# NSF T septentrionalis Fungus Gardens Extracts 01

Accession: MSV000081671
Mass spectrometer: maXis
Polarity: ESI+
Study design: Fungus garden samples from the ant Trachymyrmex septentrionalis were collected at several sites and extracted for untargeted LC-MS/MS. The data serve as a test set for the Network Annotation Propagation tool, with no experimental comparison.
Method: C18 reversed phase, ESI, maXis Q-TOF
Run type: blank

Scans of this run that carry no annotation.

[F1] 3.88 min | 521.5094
433.480,100; 360.904,94; 451.489,88; 442.478,80; 339.221,77; 320.912,73; 244.920,66; 386.875,66; 384.097,65; 391.988,64

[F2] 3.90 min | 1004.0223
943.991,100; 921.994,13; 944.970,12; 922.065,11; 478.266,10; 881.944,10; 946.022,9; 522.740,9; 810.092,8; 956.506,7

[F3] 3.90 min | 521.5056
451.494,100; 377.465,58; 424.474,41; 395.479,40; 442.486,35; 432.493,34; 418.875,31; 415.282,30; 321.965,27; 433.479,25

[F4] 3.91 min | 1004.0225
943.992,100; 944.990,21; 469.472,9; 886.746,7; 945.989,7; 944.084,7; 246.072,7; 639.692,7; 213.010,6; 488.087,6

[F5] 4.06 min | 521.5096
386.475,100; 451.492,71; 453.947,56; 285.013,53; 454.923,53; 452.507,50; 232.162,49; 423.224,49; 433.953,49; 335.027,48

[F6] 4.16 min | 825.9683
825.969,100; 822.015,11; 618.981,9; 346.887,9; 406.382,8; 561.892,7; 746.321,6; 823.006,6; 718.795,6; 746.658,6

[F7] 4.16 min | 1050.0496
922.015,100; 944.981,25; 1013.917,23; 259.887,22; 991.942,22; 1048.008,18; 173.082,18; 217.113,17; 722.878,17; 899.825,16

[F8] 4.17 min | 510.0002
433.482,100; 395.476,82; 454.954,62; 386.478,57; 507.499,53; 480.493,51; 442.489,51; 395.986,48; 314.029,46; 424.481,43

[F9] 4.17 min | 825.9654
825.967,100; 822.027,13; 266.028,8; 225.072,7; 635.206,6; 597.252,5; 592.702,5; 549.319,5; 712.665,5; 749.243,5

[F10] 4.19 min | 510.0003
395.481,100; 451.496,86; 442.486,82; 433.475,62; 424.483,60; 433.937,48; 333.370,39; 404.420,34; 332.887,31; 425.480,31

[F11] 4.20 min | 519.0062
395.481,100; 386.473,67; 451.493,62; 404.487,50; 377.464,38; 433.477,37; 374.876,33; 433.938,28; 266.939,28; 321.967,26

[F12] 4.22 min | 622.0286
622.030,100; 540.007,10; 448.882,9; 412.034,7; 510.955,7; 375.135,7; 337.204,7; 455.997,7; 443.090,6; 278.942,6

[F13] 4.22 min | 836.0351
808.000,100; 836.023,43; 809.002,40; 692.856,10; 636.666,9; 481.713,8; 637.761,7; 272.001,7; 676.999,7; 802.807,7

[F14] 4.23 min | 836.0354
836.036,100; 808.002,75; 809.008,11; 288.788,10; 550.964,10; 338.107,10; 545.002,9; 460.930,9; 370.908,8; 705.857,8

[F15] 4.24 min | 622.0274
622.033,100; 393.974,12; 497.085,10; 416.023,9; 564.998,9; 539.999,8; 293.103,8; 235.103,8; 494.187,7; 549.143,7

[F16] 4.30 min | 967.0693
922.019,100; 923.015,18; 322.981,13; 717.006,13; 597.020,12; 776.791,12; 480.481,12; 649.886,12; 896.698,12; 508.502,12

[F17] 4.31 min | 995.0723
922.007,100; 367.091,21; 923.021,17; 830.249,17; 588.948,15; 882.231,15; 308.210,14; 530.794,14; 380.047,13; 577.959,13

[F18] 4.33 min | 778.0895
693.988,100; 298.763,14; 560.881,14; 518.972,13; 577.962,13; 695.005,13; 571.953,13; 734.000,13; 467.863,12; 616.153,12

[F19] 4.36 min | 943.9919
943.994,100; 902.005,10; 433.482,7; 451.493,3; 790.923,3; 324.951,3; 507.998,3; 265.124,3; 677.980,3; 395.208,2

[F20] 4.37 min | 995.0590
922.011,100; 923.032,14; 880.147,12; 531.510,12; 665.853,12; 509.993,12; 490.726,11; 665.709,11; 689.757,11; 734.595,10

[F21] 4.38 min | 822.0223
822.016,100; 566.763,15; 724.846,14; 668.897,14; 474.156,13; 534.855,13; 468.147,13; 336.891,13; 317.017,12; 426.772,12

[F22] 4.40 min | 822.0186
822.015,100; 218.986,23; 632.887,22; 281.081,20; 243.977,18; 729.010,18; 694.061,18; 284.997,18; 680.923,18; 599.865,16

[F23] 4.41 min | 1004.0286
943.990,100; 944.983,12; 995.932,9; 459.848,8; 482.959,8; 922.027,8; 500.488,7; 528.508,6; 881.982,6; 943.126,6

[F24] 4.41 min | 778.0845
693.989,100; 270.958,18; 401.055,18; 492.118,16; 576.919,15; 566.926,15; 694.990,15; 347.021,14; 694.201,14; 184.830,13

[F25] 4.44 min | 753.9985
711.960,100; 713.952,26; 523.679,15; 319.067,12; 400.217,12; 621.268,11; 414.832,10; 712.976,10; 264.908,10; 615.792,10

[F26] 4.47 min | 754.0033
711.963,100; 712.963,54; 713.973,49; 261.105,23; 661.158,20; 339.224,19; 632.997,15; 248.965,15; 237.943,14; 688.995,14

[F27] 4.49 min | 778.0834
693.991,100; 694.994,55; 598.446,27; 617.937,19; 656.440,19; 468.792,18; 309.207,17; 337.207,16; 498.049,15; 468.531,15

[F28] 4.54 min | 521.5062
395.481,100; 332.845,90; 350.110,86; 341.939,85; 397.376,85; 219.076,84; 209.124,82; 280.917,78; 306.862,77; 312.912,76

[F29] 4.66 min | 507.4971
424.476,100; 312.970,69; 455.508,60; 449.068,56; 489.031,54; 395.483,49; 383.084,47; 353.050,46; 453.950,45; 451.491,44

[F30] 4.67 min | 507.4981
424.474,100; 433.944,98; 498.487,95; 451.488,82; 442.478,60; 480.481,60; 448.544,58; 468.940,56; 282.989,55; 474.856,54

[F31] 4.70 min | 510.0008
395.488,100; 377.466,72; 386.984,69; 442.491,64; 330.973,59; 498.494,59; 320.973,52; 424.465,49; 489.489,46; 433.944,44

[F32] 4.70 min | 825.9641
825.967,100; 822.027,9; 615.110,7; 823.021,7; 278.986,7; 603.668,6; 474.898,6; 693.947,6; 693.986,5; 509.825,5

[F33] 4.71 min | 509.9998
424.480,100; 395.488,43; 433.471,40; 377.064,36; 368.971,26; 209.120,24; 321.974,23; 451.486,23; 415.019,21; 442.488,20

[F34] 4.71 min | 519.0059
433.480,100; 424.471,65; 451.492,46; 442.493,43; 395.487,40; 480.476,36; 498.503,33; 424.974,32; 395.986,30; 457.100,29

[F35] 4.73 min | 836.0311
807.998,100; 836.038,76; 662.867,17; 809.039,17; 758.915,17; 346.408,17; 637.398,15; 575.503,14; 595.027,14; 652.057,14

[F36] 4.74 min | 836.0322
808.004,100; 836.032,98; 696.991,18; 455.124,15; 340.939,14; 737.277,12; 808.124,12; 275.031,11; 484.187,11; 543.949,11

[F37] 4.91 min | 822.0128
822.016,100; 458.693,25; 767.051,18; 359.036,17; 394.860,16; 643.073,16; 411.229,15; 667.903,15; 682.064,15; 180.880,14

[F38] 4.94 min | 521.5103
451.485,100; 424.471,94; 442.479,93; 395.482,90; 480.489,59; 311.962,55; 184.036,47; 489.909,45; 268.186,44; 433.941,43

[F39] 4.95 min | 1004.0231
943.990,100; 944.074,23; 945.979,17; 621.921,15; 543.492,15; 284.221,14; 944.995,14; 250.182,12; 349.055,12; 233.078,12

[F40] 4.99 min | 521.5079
424.475,100; 442.493,87; 433.478,86; 480.473,80; 475.837,56; 446.157,50; 433.938,45; 416.774,41; 454.925,41; 379.462,40

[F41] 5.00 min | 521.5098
442.481,100; 386.475,78; 395.480,52; 433.933,48; 433.480,43; 487.071,37; 339.205,33; 451.497,33; 507.507,31; 453.950,27

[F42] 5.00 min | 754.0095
711.954,100; 713.965,23; 712.970,16; 487.943,14; 738.921,13; 708.006,12; 432.989,12; 613.028,11; 614.121,11; 613.078,11

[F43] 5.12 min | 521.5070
287.042,100; 411.065,80; 285.883,77; 391.137,77; 347.916,73; 433.969,70; 503.176,69; 442.982,68; 388.876,67; 384.900,64

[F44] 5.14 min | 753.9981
711.963,100; 713.954,27; 451.493,18; 658.934,14; 384.942,14; 426.111,13; 713.130,13; 569.228,13; 699.084,13; 322.097,12

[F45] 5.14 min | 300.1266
268.095,100; 286.112,23; 268.970,10; 287.106,10; 212.114,9; 269.985,9; 263.092,9; 287.144,9; 205.174,8; 268.001,8

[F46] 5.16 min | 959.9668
957.987,100; 251.065,18; 716.929,17; 859.816,17; 684.920,16; 843.984,14; 492.797,14; 726.810,14; 337.044,13; 772.953,13

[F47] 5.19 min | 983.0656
922.006,100; 923.016,29; 924.006,13; 688.737,9; 526.863,8; 472.885,7; 283.031,7; 646.818,7; 929.549,7; 692.263,7

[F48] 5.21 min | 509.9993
424.475,100; 498.487,48; 386.477,38; 451.491,38; 330.991,37; 317.202,33; 395.488,33; 424.982,30; 440.537,26; 426.491,25

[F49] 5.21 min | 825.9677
825.965,100; 329.016,10; 823.018,9; 326.231,8; 693.984,8; 559.719,7; 307.147,7; 558.785,7; 401.018,7; 654.981,7

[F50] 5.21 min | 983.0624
922.020,100; 923.006,19; 258.949,14; 568.934,10; 746.848,9; 878.930,9; 652.545,8; 758.765,8; 653.564,8; 730.823,8

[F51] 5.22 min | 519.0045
385.895,100; 451.498,95; 377.980,93; 206.944,91; 323.222,86; 442.492,86; 307.993,83; 433.482,83; 275.003,82; 219.950,81

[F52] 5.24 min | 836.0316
836.030,100; 808.002,72; 308.148,28; 809.001,25; 442.898,22; 809.044,21; 327.163,17; 324.913,17; 640.151,17; 292.990,17

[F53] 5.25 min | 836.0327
836.026,100; 808.004,57; 809.013,23; 351.083,18; 576.927,17; 685.513,14; 534.961,13; 712.557,13; 650.604,13; 339.102,13

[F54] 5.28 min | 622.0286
622.029,100; 478.007,16; 558.016,16; 299.035,13; 432.793,12; 444.775,12; 285.968,11; 538.086,10; 567.930,9; 526.153,8

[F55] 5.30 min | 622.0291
622.027,100; 265.006,20; 277.111,19; 466.027,18; 501.164,14; 558.031,12; 577.001,12; 373.653,12; 185.177,11; 303.207,11

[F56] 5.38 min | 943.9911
943.991,100; 789.993,10; 507.990,7; 395.487,7; 602.821,6; 258.064,6; 442.479,6; 678.013,6; 877.087,5; 596.782,5

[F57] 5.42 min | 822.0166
822.010,100; 307.060,17; 544.600,16; 654.674,15; 764.948,15; 633.933,15; 389.224,15; 352.789,14; 611.907,13; 524.845,12

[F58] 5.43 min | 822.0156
822.023,100; 296.143,21; 402.942,15; 263.877,15; 298.953,15; 636.254,15; 718.763,15; 325.196,14; 476.999,13; 482.072,13

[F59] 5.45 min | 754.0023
711.963,100; 713.958,53; 547.269,20; 517.747,20; 474.102,19; 241.900,17; 474.007,17; 472.818,17; 567.602,17; 638.763,15

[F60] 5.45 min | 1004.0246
943.984,100; 945.001,28; 431.065,16; 627.112,16; 274.829,15; 910.024,14; 832.179,14; 922.027,12; 742.757,12; 352.872,12
